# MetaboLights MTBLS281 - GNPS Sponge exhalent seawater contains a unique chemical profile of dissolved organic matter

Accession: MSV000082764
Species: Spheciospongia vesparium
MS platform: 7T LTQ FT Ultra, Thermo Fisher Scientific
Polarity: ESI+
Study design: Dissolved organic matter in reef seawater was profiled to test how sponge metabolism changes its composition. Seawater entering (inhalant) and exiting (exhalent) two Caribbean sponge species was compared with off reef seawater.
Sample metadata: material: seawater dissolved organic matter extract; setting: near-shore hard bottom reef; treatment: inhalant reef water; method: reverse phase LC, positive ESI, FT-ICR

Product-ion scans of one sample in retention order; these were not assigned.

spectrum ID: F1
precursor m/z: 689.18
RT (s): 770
487.373 -- 6
561.309 -- 5
579.360 -- 4
590.292 -- 4
607.220 -- 4
615.879 -- 5
625.916 -- 8
642.957 -- 8
644.354 -- 12
645.278 -- 13
652.380 -- 4
653.073 -- 18
653.898 -- 6
657.242 -- 5
670.198 -- 49
671.178 -- 100
671.971 -- 19
679.797 -- 10
//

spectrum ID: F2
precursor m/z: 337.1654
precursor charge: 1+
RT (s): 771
209.260 -- 3
219.111 -- 3
231.205 -- 2
245.057 -- 2
259.192 -- 2
273.018 -- 4
275.122 -- 5
277.149 -- 4
283.225 -- 4
291.110 -- 16
292.047 -- 9
293.070 -- 5
301.051 -- 13
305.098 -- 5
309.169 -- 5
318.112 -- 4
319.110 -- 100
320.074 -- 5
//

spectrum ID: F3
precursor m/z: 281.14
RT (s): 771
175.042 -- 3
177.013 -- 4
203.032 -- 3
217.081 -- 3
219.101 -- 3
221.137 -- 11
223.111 -- 3
225.110 -- 4
235.145 -- 13
236.015 -- 5
236.956 -- 5
238.985 -- 3
245.082 -- 11
249.013 -- 6
253.157 -- 5
263.009 -- 100
264.114 -- 11
//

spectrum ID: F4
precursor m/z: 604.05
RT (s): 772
225.912 -- 24
358.854 -- 5
441.110 -- 11
459.012 -- 27
476.029 -- 53
531.516 -- 5
541.304 -- 6
542.118 -- 5
550.229 -- 5
559.181 -- 12
560.341 -- 9
567.165 -- 9
568.070 -- 17
585.221 -- 67
586.142 -- 100
586.867 -- 5
587.550 -- 6
594.478 -- 8
//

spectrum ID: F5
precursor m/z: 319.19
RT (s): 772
201.103 -- 2
231.107 -- 2
245.093 -- 3
247.177 -- 3
255.182 -- 6
259.093 -- 4
261.074 -- 2
273.063 -- 10
274.123 -- 4
275.064 -- 6
277.128 -- 3
283.185 -- 15
287.014 -- 4
290.987 -- 5
301.052 -- 100
302.005 -- 6
//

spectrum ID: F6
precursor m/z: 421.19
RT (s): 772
307.238 -- 3
357.147 -- 6
358.348 -- 3
359.274 -- 6
361.306 -- 3
363.204 -- 4
367.256 -- 4
375.036 -- 17
376.272 -- 5
377.108 -- 7
378.176 -- 4
385.189 -- 25
389.022 -- 5
392.730 -- 3
393.235 -- 5
402.269 -- 13
403.138 -- 100
404.324 -- 12
//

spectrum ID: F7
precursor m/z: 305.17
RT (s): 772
216.897 -- 3
223.034 -- 4
231.101 -- 5
233.079 -- 4
241.070 -- 5
242.972 -- 3
245.148 -- 8
247.102 -- 4
259.098 -- 14
260.082 -- 6
261.219 -- 5
263.070 -- 4
269.084 -- 11
272.975 -- 4
277.157 -- 9
286.224 -- 3
287.075 -- 100
288.073 -- 11
//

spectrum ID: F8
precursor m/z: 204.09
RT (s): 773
125.923 -- 46
137.990 -- 7
144.013 -- 4
158.085 -- 3
162.007 -- 4
167.937 -- 35
176.024 -- 13
186.048 -- 100
187.108 -- 2
189.092 -- 3
//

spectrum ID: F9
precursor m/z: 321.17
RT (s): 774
227.177 -- 2
239.004 -- 3
243.142 -- 2
247.200 -- 3
249.052 -- 3
257.154 -- 5
259.195 -- 5
261.127 -- 9
275.004 -- 12
277.122 -- 5
278.998 -- 3
285.101 -- 14
288.898 -- 3
293.092 -- 6
303.002 -- 100
304.200 -- 6
//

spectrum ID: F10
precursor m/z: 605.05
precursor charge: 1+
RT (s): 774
226.022 -- 7
459.335 -- 7
460.092 -- 13
476.078 -- 11
477.171 -- 30
516.085 -- 7
540.785 -- 9
545.199 -- 7
558.411 -- 7
559.309 -- 14
560.267 -- 14
568.315 -- 7
569.263 -- 17
573.326 -- 5
586.125 -- 56
587.190 -- 100
588.177 -- 7
595.450 -- 19
//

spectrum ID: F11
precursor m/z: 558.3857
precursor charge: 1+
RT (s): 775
296.104 -- 14
314.006 -- 18
358.241 -- 7
399.370 -- 32
409.131 -- 16
427.201 -- 65
476.214 -- 4
497.229 -- 4
511.956 -- 5
512.519 -- 4
514.288 -- 10
515.261 -- 8
522.217 -- 12
522.970 -- 20
540.102 -- 100
541.158 -- 48
542.205 -- 6
548.966 -- 7
//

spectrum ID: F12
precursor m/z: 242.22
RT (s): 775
139.143 -- 5
140.078 -- 100
142.106 -- 5
154.124 -- 79
167.998 -- 7
182.161 -- 11
196.013 -- 12
197.020 -- 5
198.146 -- 11
199.121 -- 9
200.214 -- 10
205.987 -- 8
210.132 -- 52
214.180 -- 13
215.130 -- 5
224.131 -- 90
225.013 -- 42
233.243 -- 5
//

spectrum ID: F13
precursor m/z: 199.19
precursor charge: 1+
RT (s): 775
82.973 -- 7
95.986 -- 5
97.927 -- 7
107.912 -- 5
114.897 -- 5
121.024 -- 5
121.929 -- 5
138.912 -- 6
139.922 -- 6
141.010 -- 11
152.904 -- 15
154.131 -- 5
157.134 -- 11
157.839 -- 10
163.123 -- 6
171.111 -- 11
180.973 -- 100
181.989 -- 8
//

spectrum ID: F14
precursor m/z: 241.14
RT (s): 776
163.057 -- 3
177.131 -- 4
181.080 -- 5
182.994 -- 4
195.154 -- 10
196.032 -- 3
199.148 -- 8
204.975 -- 7
208.990 -- 4
213.138 -- 10
223.025 -- 100
224.081 -- 6
//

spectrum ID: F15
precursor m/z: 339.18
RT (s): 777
249.962 -- 2
261.108 -- 3
263.124 -- 4
265.282 -- 4
267.112 -- 2
279.202 -- 6
281.098 -- 3
293.081 -- 12
293.998 -- 4
295.242 -- 5
296.190 -- 2
297.171 -- 2
303.031 -- 9
307.191 -- 3
311.255 -- 2
320.990 -- 100
322.013 -- 11
324.170 -- 2
//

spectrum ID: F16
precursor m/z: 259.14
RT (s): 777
157.159 -- 3
185.017 -- 2
187.933 -- 3
199.133 -- 5
200.144 -- 4
200.957 -- 2
203.235 -- 3
213.081 -- 100
215.108 -- 6
216.244 -- 6
217.047 -- 10
218.027 -- 5
223.116 -- 5
231.082 -- 27
240.137 -- 5
241.046 -- 65
242.033 -- 12
244.126 -- 3
//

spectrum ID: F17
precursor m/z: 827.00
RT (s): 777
344.240 -- 8
511.460 -- 10
546.072 -- 10
551.236 -- 9
593.558 -- 8
691.703 -- 12
736.772 -- 16
745.127 -- 16
754.516 -- 11
765.225 -- 9
772.158 -- 10
782.226 -- 17
783.086 -- 23
791.401 -- 21
793.206 -- 11
808.316 -- 84
809.226 -- 100
810.380 -- 10
//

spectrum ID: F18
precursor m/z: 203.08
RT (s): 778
157.005 -- 6
158.988 -- 17
175.087 -- 7
184.933 -- 100
//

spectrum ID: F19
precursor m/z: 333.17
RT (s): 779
166.093 -- 8
205.031 -- 3
255.107 -- 3
259.294 -- 2
269.118 -- 5
273.170 -- 4
274.991 -- 2
286.016 -- 2
287.106 -- 14
288.256 -- 9
289.154 -- 9
290.193 -- 2
297.184 -- 11
301.059 -- 5
305.280 -- 5
314.242 -- 5
315.047 -- 100
316.192 -- 5
//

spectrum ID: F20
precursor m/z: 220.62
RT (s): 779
146.965 -- 5
158.951 -- 5
160.076 -- 10
160.992 -- 16
163.984 -- 13
164.996 -- 6
174.047 -- 10
175.028 -- 18
176.016 -- 12
177.032 -- 16
177.953 -- 16
179.032 -- 19
189.179 -- 6
191.979 -- 13
193.152 -- 21
201.960 -- 80
203.090 -- 100
204.160 -- 36
//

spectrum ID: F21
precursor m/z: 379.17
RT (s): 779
291.239 -- 2
301.182 -- 2
306.063 -- 2
315.229 -- 5
317.242 -- 5
321.023 -- 2
325.314 -- 2
333.151 -- 12
334.136 -- 9
335.174 -- 7
337.062 -- 2
343.121 -- 17
347.076 -- 8
351.158 -- 5
360.243 -- 10
361.120 -- 100
362.020 -- 8
370.138 -- 2
//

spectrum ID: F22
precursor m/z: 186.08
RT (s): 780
59.938 -- 3
97.949 -- 4
114.041 -- 2
124.014 -- 2
125.921 -- 17
127.054 -- 6
137.892 -- 4
139.942 -- 11
142.083 -- 3
144.019 -- 21
154.188 -- 5
158.017 -- 6
168.013 -- 100
169.096 -- 4
171.090 -- 4
//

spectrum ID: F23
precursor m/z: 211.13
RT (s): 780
95.066 -- 5
108.990 -- 4
109.948 -- 5
124.871 -- 5
135.063 -- 3
151.087 -- 10
151.989 -- 6
153.068 -- 5
155.082 -- 5
164.993 -- 15
166.013 -- 4
168.025 -- 5
169.059 -- 21
175.155 -- 4
179.016 -- 6
183.137 -- 9
192.992 -- 100
193.916 -- 9
//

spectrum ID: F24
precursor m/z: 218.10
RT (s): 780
125.993 -- 26
138.079 -- 8
145.956 -- 3
159.152 -- 5
159.864 -- 7
167.967 -- 78
171.999 -- 18
173.174 -- 14
174.209 -- 5
175.104 -- 8
175.996 -- 19
176.816 -- 16
181.968 -- 5
186.000 -- 45
190.115 -- 24
200.048 -- 100
201.051 -- 11
203.056 -- 5
//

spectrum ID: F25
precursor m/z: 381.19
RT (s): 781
207.036 -- 3
234.120 -- 2
254.995 -- 4
300.791 -- 5
317.133 -- 6
319.091 -- 3
321.253 -- 5
327.097 -- 6
335.204 -- 15
336.160 -- 5
337.193 -- 7
345.050 -- 16
351.185 -- 3
353.060 -- 4
357.970 -- 2
363.058 -- 100
364.108 -- 12
371.917 -- 5
//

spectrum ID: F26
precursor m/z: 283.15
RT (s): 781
173.052 -- 7
210.103 -- 2
211.139 -- 3
213.062 -- 2
219.023 -- 4
223.108 -- 7
225.113 -- 4
227.188 -- 3
237.137 -- 13
238.289 -- 5
239.181 -- 6
240.118 -- 3
241.005 -- 7
247.149 -- 6
250.966 -- 4
255.109 -- 8
265.073 -- 100
266.052 -- 10
//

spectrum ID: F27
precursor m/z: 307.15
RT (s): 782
185.107 -- 6
207.055 -- 8
216.992 -- 3
229.260 -- 5
243.032 -- 3
245.226 -- 3
247.147 -- 9
261.218 -- 11
262.178 -- 4
263.087 -- 4
265.022 -- 7
271.199 -- 13
275.178 -- 4
277.202 -- 5
279.258 -- 4
288.127 -- 9
289.090 -- 100
290.080 -- 15
//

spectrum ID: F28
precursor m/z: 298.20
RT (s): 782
155.971 -- 4
215.176 -- 4
224.103 -- 26
236.792 -- 7
238.182 -- 59
239.069 -- 7
252.053 -- 20
253.159 -- 16
254.088 -- 14
255.152 -- 5
256.192 -- 10
261.997 -- 5
269.801 -- 6
270.316 -- 6
271.186 -- 4
277.960 -- 4
279.985 -- 100
281.041 -- 40
//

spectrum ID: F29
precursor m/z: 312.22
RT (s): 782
189.152 -- 3
203.164 -- 3
230.843 -- 3
239.271 -- 3
249.093 -- 16
252.236 -- 11
253.148 -- 8
254.140 -- 6
266.139 -- 16
266.950 -- 36
268.166 -- 20
269.940 -- 7
276.082 -- 10
284.095 -- 11
291.678 -- 3
294.080 -- 100
295.082 -- 46
303.146 -- 3
//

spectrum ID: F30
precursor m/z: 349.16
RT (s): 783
243.117 -- 3
245.119 -- 3
261.034 -- 3
267.178 -- 3
271.096 -- 4
275.255 -- 3
285.090 -- 8
289.180 -- 5
293.344 -- 3
295.167 -- 3
303.138 -- 16
304.196 -- 8
305.042 -- 9
313.152 -- 15
317.018 -- 5
330.215 -- 15
331.097 -- 100
332.209 -- 9
//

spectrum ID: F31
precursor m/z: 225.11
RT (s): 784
137.114 -- 4
147.041 -- 3
161.147 -- 3
165.080 -- 16
167.029 -- 3
168.975 -- 3
179.009 -- 37
180.008 -- 3
180.840 -- 3
183.015 -- 7
183.830 -- 3
189.117 -- 5
192.843 -- 4
197.065 -- 10
206.190 -- 5
207.005 -- 100
207.948 -- 4
209.113 -- 6
//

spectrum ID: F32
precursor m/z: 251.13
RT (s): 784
163.055 -- 4
173.142 -- 5
187.006 -- 3
191.098 -- 9
193.222 -- 5
194.056 -- 4
195.022 -- 4
205.007 -- 13
206.142 -- 4
206.902 -- 6
209.171 -- 5
215.018 -- 7
219.000 -- 4
222.146 -- 5
223.066 -- 10
232.044 -- 9
233.010 -- 100
234.005 -- 4
//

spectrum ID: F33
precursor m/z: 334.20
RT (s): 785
110.880 -- 12
164.991 -- 4
206.170 -- 5
232.947 -- 75
248.100 -- 4
250.180 -- 4
274.043 -- 5
288.047 -- 13
289.140 -- 7
290.058 -- 10
291.051 -- 7
291.987 -- 8
297.953 -- 4
298.975 -- 4
301.865 -- 8
306.153 -- 5
316.057 -- 100
317.142 -- 18
//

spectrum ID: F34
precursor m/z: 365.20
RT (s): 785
217.068 -- 2
237.199 -- 3
283.118 -- 3
301.217 -- 9
302.328 -- 5
303.049 -- 4
305.281 -- 3
307.178 -- 3
311.072 -- 3
319.138 -- 14
320.070 -- 9
321.140 -- 6
329.180 -- 19
333.182 -- 3
337.152 -- 3
346.158 -- 10
347.067 -- 100
348.021 -- 11
//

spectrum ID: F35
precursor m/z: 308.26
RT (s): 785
119.027 -- 3
161.060 -- 4
196.159 -- 2
231.164 -- 3
238.140 -- 3
246.287 -- 2
248.224 -- 8
262.144 -- 10
263.142 -- 9
264.054 -- 3
265.086 -- 3
266.158 -- 3
272.114 -- 6
273.077 -- 3
276.239 -- 5
280.192 -- 3
290.150 -- 100
291.140 -- 21
//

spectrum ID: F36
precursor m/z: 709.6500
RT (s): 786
494.480 -- 5
578.359 -- 5
581.381 -- 4
585.542 -- 4
603.168 -- 5
643.647 -- 6
647.477 -- 9
655.014 -- 8
663.928 -- 5
665.375 -- 16
666.302 -- 14
670.990 -- 5
673.069 -- 7
673.685 -- 5
674.389 -- 5
691.204 -- 100
692.152 -- 49
700.012 -- 4
//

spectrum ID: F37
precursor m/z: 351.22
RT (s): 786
244.997 -- 2
269.164 -- 4
274.884 -- 3
277.164 -- 3
286.964 -- 4
289.108 -- 3
291.044 -- 2
297.195 -- 5
305.003 -- 13
306.092 -- 5
307.069 -- 7
307.931 -- 2
309.091 -- 3
315.012 -- 23
323.143 -- 3
332.109 -- 4
333.104 -- 100
334.070 -- 8
//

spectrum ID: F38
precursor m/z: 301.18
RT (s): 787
153.899 -- 3
173.032 -- 3
183.101 -- 2
187.061 -- 2
214.122 -- 4
223.052 -- 3
240.136 -- 100
241.198 -- 32
243.171 -- 4
245.013 -- 2
254.996 -- 6
256.073 -- 3
257.174 -- 4
259.159 -- 4
265.119 -- 5
273.104 -- 7
283.075 -- 60
284.187 -- 8
//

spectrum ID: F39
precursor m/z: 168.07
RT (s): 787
59.961 -- 2
95.901 -- 4
97.935 -- 12
99.031 -- 3
108.097 -- 5
108.949 -- 3
122.038 -- 5
123.990 -- 18
124.974 -- 4
125.908 -- 100
127.032 -- 4
135.964 -- 5
138.015 -- 20
139.985 -- 21
149.989 -- 39
150.961 -- 11
//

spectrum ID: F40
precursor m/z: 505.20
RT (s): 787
376.994 -- 5
377.664 -- 4
410.907 -- 4
423.141 -- 5
441.224 -- 7
458.249 -- 3
459.088 -- 14
460.201 -- 4
461.108 -- 16
463.231 -- 3
469.135 -- 34
472.934 -- 5
475.198 -- 4
477.038 -- 6
486.346 -- 19
487.067 -- 100
488.208 -- 18
496.164 -- 9
//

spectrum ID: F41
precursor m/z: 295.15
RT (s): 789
157.051 -- 3
167.145 -- 4
175.171 -- 3
231.170 -- 9
233.169 -- 4
235.192 -- 8
248.982 -- 10
250.121 -- 5
251.176 -- 9
252.198 -- 5
253.055 -- 4
259.163 -- 18
263.190 -- 7
265.014 -- 3
267.261 -- 6
276.105 -- 7
277.095 -- 100
278.047 -- 8
//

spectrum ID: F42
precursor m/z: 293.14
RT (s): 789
168.079 -- 3
215.191 -- 3
224.922 -- 3
229.216 -- 6
231.190 -- 6
233.129 -- 6
237.099 -- 6
247.145 -- 16
247.979 -- 5
249.060 -- 6
251.155 -- 6
257.163 -- 14
261.169 -- 8
263.132 -- 3
265.173 -- 8
274.151 -- 5
275.104 -- 100
276.119 -- 8
//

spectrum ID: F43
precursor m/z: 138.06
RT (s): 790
81.930 -- 4
95.932 -- 100
108.102 -- 8
109.990 -- 44
119.935 -- 40
120.925 -- 6
122.867 -- 2
//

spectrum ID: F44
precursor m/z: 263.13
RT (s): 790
123.977 -- 5
175.077 -- 6
185.235 -- 5
189.022 -- 3
199.113 -- 5
201.201 -- 9
203.148 -- 11
205.114 -- 3
207.129 -- 2
217.033 -- 25
218.142 -- 3
219.119 -- 13
221.045 -- 7
227.017 -- 8
230.989 -- 3
235.185 -- 13
245.065 -- 100
246.051 -- 11
//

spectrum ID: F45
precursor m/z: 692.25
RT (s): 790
333.986 -- 10
336.215 -- 9
384.298 -- 6
564.099 -- 6
592.213 -- 7
610.943 -- 11
630.272 -- 16
639.288 -- 8
645.043 -- 12
646.138 -- 12
655.251 -- 7
656.394 -- 16
664.138 -- 9
672.763 -- 9
673.326 -- 45
674.218 -- 100
675.138 -- 8
682.808 -- 13
//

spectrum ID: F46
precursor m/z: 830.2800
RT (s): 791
299.163 -- 6
684.335 -- 11
702.230 -- 18
727.037 -- 8
740.263 -- 6
768.090 -- 6
768.692 -- 6
786.345 -- 34
791.358 -- 7
792.617 -- 12
793.761 -- 12
794.346 -- 21
794.860 -- 14
798.176 -- 8
811.122 -- 6
811.635 -- 9
812.324 -- 100
813.201 -- 13
//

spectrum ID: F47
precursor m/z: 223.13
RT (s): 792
137.133 -- 3
139.052 -- 6
149.007 -- 5
150.980 -- 12
162.966 -- 13
167.043 -- 5
177.063 -- 13
180.982 -- 9
181.837 -- 4
187.184 -- 4
195.054 -- 8
205.015 -- 100
205.915 -- 6
208.068 -- 5
//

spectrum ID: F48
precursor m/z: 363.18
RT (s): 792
259.028 -- 2
285.048 -- 3
299.017 -- 6
301.264 -- 3
303.156 -- 4
316.049 -- 6
317.149 -- 15
318.026 -- 9
319.020 -- 6
321.098 -- 5
327.047 -- 17
328.156 -- 3
330.940 -- 3
334.911 -- 3
344.045 -- 12
345.066 -- 100
346.035 -- 7
//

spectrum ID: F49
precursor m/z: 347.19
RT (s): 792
222.956 -- 3
269.234 -- 2
272.827 -- 4
283.151 -- 4
285.161 -- 2
287.068 -- 8
300.344 -- 3
301.092 -- 11
302.057 -- 5
303.121 -- 7
305.160 -- 3
311.106 -- 19
314.972 -- 4
317.237 -- 2
319.136 -- 5
328.250 -- 15
329.085 -- 100
330.086 -- 8
//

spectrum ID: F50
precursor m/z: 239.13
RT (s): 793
111.990 -- 7
132.956 -- 6
137.042 -- 8
151.147 -- 5
153.077 -- 5
165.188 -- 8
179.078 -- 14
181.126 -- 6
182.193 -- 12
189.104 -- 5
193.217 -- 14
195.016 -- 6
197.105 -- 17
203.015 -- 13
207.082 -- 8
211.166 -- 12
220.996 -- 100
222.007 -- 11
//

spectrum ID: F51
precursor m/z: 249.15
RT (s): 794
144.904 -- 4
159.116 -- 3
161.151 -- 4
163.050 -- 8
165.053 -- 5
171.053 -- 4
185.108 -- 14
187.081 -- 4
189.131 -- 14
190.921 -- 4
193.001 -- 6
203.044 -- 24
204.027 -- 4
207.043 -- 6
213.054 -- 12
221.024 -- 14
231.001 -- 100
232.069 -- 4
//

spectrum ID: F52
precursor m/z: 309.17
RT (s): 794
182.078 -- 3
203.116 -- 2
227.117 -- 2
231.085 -- 3
235.271 -- 3
245.150 -- 3
247.044 -- 4
249.043 -- 4
263.096 -- 14
264.231 -- 3
265.196 -- 7
266.188 -- 3
267.161 -- 3
273.112 -- 18
281.095 -- 5
290.174 -- 3
291.111 -- 100
292.139 -- 7
//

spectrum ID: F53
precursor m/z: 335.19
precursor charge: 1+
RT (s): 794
232.876 -- 8
234.091 -- 12
243.163 -- 4
253.141 -- 2
257.144 -- 4
271.088 -- 6
273.324 -- 3
275.137 -- 4
289.064 -- 11
290.121 -- 7
291.057 -- 7
299.166 -- 14
303.013 -- 4
307.090 -- 4
314.170 -- 3
316.355 -- 5
317.110 -- 100
318.125 -- 5
//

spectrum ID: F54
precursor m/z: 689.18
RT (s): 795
338.296 -- 7
508.502 -- 8
526.362 -- 51
527.270 -- 11
542.478 -- 8
580.561 -- 6
607.292 -- 7
626.327 -- 23
627.284 -- 11
643.281 -- 13
644.211 -- 17
645.220 -- 12
651.514 -- 7
653.075 -- 36
670.246 -- 100
671.260 -- 92
672.293 -- 11
680.253 -- 10
//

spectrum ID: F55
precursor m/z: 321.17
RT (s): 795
215.045 -- 2
232.946 -- 4
247.213 -- 3
257.121 -- 5
259.027 -- 4
261.067 -- 3
267.205 -- 2
275.044 -- 13
275.910 -- 2
277.207 -- 7
279.102 -- 2
285.059 -- 17
289.146 -- 4
293.090 -- 5
303.097 -- 100
304.151 -- 3
//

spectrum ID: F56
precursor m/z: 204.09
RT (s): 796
125.978 -- 48
129.078 -- 3
137.977 -- 7
144.121 -- 11
158.106 -- 3
167.991 -- 28
172.119 -- 11
176.025 -- 12
186.020 -- 100
187.041 -- 12
//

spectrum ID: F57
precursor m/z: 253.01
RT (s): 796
106.971 -- 54
125.022 -- 17
179.064 -- 2
189.164 -- 2
191.038 -- 3
192.049 -- 3
193.151 -- 8
194.185 -- 3
197.177 -- 2
207.089 -- 8
209.143 -- 5
211.151 -- 3
216.111 -- 2
217.060 -- 10
224.138 -- 3
225.151 -- 4
234.055 -- 20
235.042 -- 100
//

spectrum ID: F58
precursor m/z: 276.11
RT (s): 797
188.081 -- 4
202.137 -- 3
205.096 -- 3
215.812 -- 3
218.132 -- 3
220.216 -- 4
230.090 -- 15
231.124 -- 6
232.170 -- 11
232.971 -- 5
234.156 -- 10
240.140 -- 4
244.068 -- 12
244.871 -- 3
248.163 -- 10
258.031 -- 100
259.109 -- 12
260.949 -- 4
//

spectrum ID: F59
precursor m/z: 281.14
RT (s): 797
199.244 -- 3
206.903 -- 3
217.112 -- 7
221.037 -- 9
222.103 -- 4
223.014 -- 2
235.148 -- 14
236.059 -- 4
237.211 -- 3
238.997 -- 4
245.136 -- 14
249.101 -- 4
253.082 -- 8
262.179 -- 2
263.084 -- 100
264.126 -- 4
//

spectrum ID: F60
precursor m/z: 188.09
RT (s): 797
84.085 -- 3
102.065 -- 3
111.031 -- 5
119.983 -- 5
124.154 -- 3
125.989 -- 31
129.070 -- 6
132.014 -- 3
142.016 -- 21
143.978 -- 31
145.953 -- 20
152.108 -- 7
155.923 -- 4
157.166 -- 2
160.011 -- 14
169.956 -- 100
171.065 -- 5
173.165 -- 4
//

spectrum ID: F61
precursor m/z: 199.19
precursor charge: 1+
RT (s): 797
82.973 -- 7
83.989 -- 5
96.949 -- 11
98.042 -- 7
107.862 -- 6
111.151 -- 5
124.971 -- 6
138.985 -- 9
153.040 -- 10
155.084 -- 5
156.025 -- 5
157.070 -- 10
157.858 -- 17
163.134 -- 9
167.104 -- 7
171.000 -- 20
181.009 -- 100
182.191 -- 5
//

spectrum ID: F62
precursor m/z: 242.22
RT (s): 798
125.028 -- 3
127.047 -- 4
140.005 -- 100
140.987 -- 20
154.091 -- 87
180.093 -- 3
182.101 -- 3
193.045 -- 4
196.104 -- 11
196.928 -- 3
198.051 -- 5
200.032 -- 10
205.896 -- 3
210.112 -- 63
214.099 -- 15
224.016 -- 66
225.116 -- 15
227.090 -- 3
//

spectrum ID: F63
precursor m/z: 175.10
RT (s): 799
84.925 -- 3
105.006 -- 2
119.030 -- 6
130.878 -- 5
132.986 -- 12
133.862 -- 12
142.904 -- 100
147.033 -- 15
156.965 -- 18
//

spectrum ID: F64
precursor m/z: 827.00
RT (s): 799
567.138 -- 6
703.820 -- 7
720.612 -- 11
735.511 -- 6
738.044 -- 8
746.412 -- 13
748.164 -- 9
764.434 -- 10
765.406 -- 18
774.268 -- 10
780.324 -- 11
781.172 -- 11
782.180 -- 23
791.095 -- 11
792.328 -- 14
808.206 -- 66
809.160 -- 100
810.306 -- 12
//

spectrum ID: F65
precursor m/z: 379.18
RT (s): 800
306.288 -- 3
315.084 -- 4
319.067 -- 6
333.092 -- 12
334.267 -- 7
335.235 -- 3
343.151 -- 18
344.304 -- 3
347.080 -- 3
350.989 -- 2
360.221 -- 7
361.135 -- 100
362.136 -- 11
//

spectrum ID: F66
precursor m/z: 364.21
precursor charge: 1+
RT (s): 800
286.946 -- 5
290.158 -- 4
300.241 -- 4
301.098 -- 3
302.203 -- 4
318.076 -- 12
319.101 -- 27
320.123 -- 12
321.020 -- 3
322.282 -- 3
323.056 -- 5
328.178 -- 13
329.119 -- 9
331.946 -- 6
336.207 -- 4
345.185 -- 13
346.116 -- 100
347.089 -- 33
//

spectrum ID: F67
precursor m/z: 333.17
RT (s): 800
151.073 -- 2
233.083 -- 2
245.131 -- 2
269.209 -- 7
273.073 -- 4
286.974 -- 13
289.014 -- 9
290.077 -- 2
297.095 -- 11
301.033 -- 5
305.127 -- 2
314.260 -- 10
315.055 -- 100
316.064 -- 9
//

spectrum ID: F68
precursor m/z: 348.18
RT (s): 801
174.030 -- 3
222.035 -- 3
272.991 -- 3
284.097 -- 7
285.354 -- 4
286.163 -- 5
288.180 -- 4
289.210 -- 3
302.045 -- 12
302.983 -- 18
304.103 -- 7
306.122 -- 3
312.075 -- 12
316.322 -- 6
320.212 -- 4
329.233 -- 20
330.119 -- 100
331.044 -- 16
//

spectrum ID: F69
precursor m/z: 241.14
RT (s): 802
155.079 -- 3
167.113 -- 2
177.033 -- 2
181.152 -- 8
183.072 -- 4
185.174 -- 3
187.117 -- 2
195.124 -- 9
196.189 -- 2
199.102 -- 3
205.115 -- 6
209.008 -- 4
213.016 -- 11
220.137 -- 5
223.083 -- 100
224.106 -- 2
//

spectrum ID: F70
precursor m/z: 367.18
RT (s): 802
212.225 -- 4
261.196 -- 2
285.229 -- 3
289.288 -- 2
294.961 -- 2
303.183 -- 5
304.133 -- 4
307.192 -- 7
313.129 -- 3
321.060 -- 15
322.073 -- 17
323.052 -- 8
325.204 -- 4
331.120 -- 15
339.179 -- 2
348.223 -- 12
349.034 -- 100
350.149 -- 15
//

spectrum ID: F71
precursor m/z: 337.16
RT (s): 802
199.142 -- 3
255.063 -- 4
259.119 -- 4
260.990 -- 2
273.031 -- 7
275.146 -- 3
277.219 -- 4
282.976 -- 3
287.093 -- 2
291.115 -- 22
292.193 -- 5
293.040 -- 5
295.218 -- 4
301.201 -- 14
305.121 -- 2
309.123 -- 4
319.062 -- 100
320.149 -- 3
//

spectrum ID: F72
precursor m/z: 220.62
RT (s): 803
136.914 -- 8
159.006 -- 8
160.092 -- 6
161.094 -- 9
162.934 -- 5
165.184 -- 4
174.117 -- 7
175.027 -- 18
177.050 -- 12
178.076 -- 12
179.158 -- 20
188.063 -- 4
192.067 -- 11
193.041 -- 16
201.992 -- 63
203.059 -- 100
203.932 -- 5
205.926 -- 6
//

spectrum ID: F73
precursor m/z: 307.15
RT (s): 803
227.032 -- 3
229.265 -- 3
243.181 -- 5
245.073 -- 5
247.028 -- 5
249.226 -- 3
251.019 -- 2
260.148 -- 3
261.102 -- 15
262.111 -- 3
262.994 -- 6
265.254 -- 3
271.103 -- 16
279.119 -- 7
288.152 -- 9
289.065 -- 100
290.002 -- 13
297.796 -- 3
//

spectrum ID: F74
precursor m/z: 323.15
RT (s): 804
133.123 -- 2
182.810 -- 2
221.146 -- 3
227.183 -- 2
233.157 -- 2
247.164 -- 4
259.090 -- 5
261.141 -- 4
263.117 -- 7
277.025 -- 10
278.076 -- 4
279.003 -- 4
287.050 -- 14
291.029 -- 5
295.043 -- 7
302.913 -- 3
304.986 -- 100
305.754 -- 6
//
